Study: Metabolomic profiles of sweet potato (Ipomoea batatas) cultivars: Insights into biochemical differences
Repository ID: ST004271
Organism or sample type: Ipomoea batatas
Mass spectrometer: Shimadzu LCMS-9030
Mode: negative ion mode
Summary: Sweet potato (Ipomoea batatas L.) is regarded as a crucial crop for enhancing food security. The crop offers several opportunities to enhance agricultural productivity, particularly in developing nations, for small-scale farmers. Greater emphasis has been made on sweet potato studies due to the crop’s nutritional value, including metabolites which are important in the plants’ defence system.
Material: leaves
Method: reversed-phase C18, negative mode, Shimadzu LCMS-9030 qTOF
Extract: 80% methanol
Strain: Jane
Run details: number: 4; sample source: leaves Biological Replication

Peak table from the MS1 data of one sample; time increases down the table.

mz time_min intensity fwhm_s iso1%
569.2259 4.25 3.2e3 7 -
757.2365 4.25 2.9e3 7 -
727.2492 4.25 2.3e3 10 -
511.2558 4.25 2.2e3 4 -
464.2587 4.25 1.8e3 15 -
523.2172 4.25 1.6e3 8 -
429.2048 4.25 1.6e3 7 -
351.0511 4.25 1.6e3 9 -
437.1458 4.25 1.4e3 6 -
593.2703 4.25 1.2e3 3 -
191.0196 4.25 1.1e3 14 -
393.1230 4.25 1.1e3 4 -
755.3020 4.25 1.1e3 6 -
623.3306 4.25 1.3e3 6 -
617.1928 4.26 2.2e3 6 -
529.1016 4.26 2.0e3 2 -
673.2525 4.26 1.6e3 5 -
595.2058 4.26 1.5e3 8 -
596.2803 4.26 1.3e3 7 -
643.2385 4.26 1.3e3 12 -
502.2386 4.26 1.3e3 8 -
709.3059 4.26 1.2e3 7 -
843.4253 4.26 1.2e3 7 60
574.2976 4.26 1.1e3 3 -
753.2942 4.26 2.9e3 6 41
576.1700 4.26 2.1e3 4 -
289.1087 4.26 1.5e3 6 -
474.2344 4.26 1.4e3 5 -
775.2822 4.27 1.8e3 3 55
591.2065 4.27 1.8e3 9 -
647.2744 4.27 3.8e3 6 47
641.2430 4.27 2.3e3 7 -
457.2450 4.27 2.2e3 10 -
595.1438 4.27 2.1e3 6 42
545.2979 4.27 1.6e3 6 -
549.3284 4.27 1.5e3 6 -
597.1595 4.27 1.5e3 4 -
574.3174 4.27 1.4e3 3 -
747.2795 4.27 1.1e3 10 -
523.1865 4.27 1.1e3 5 -
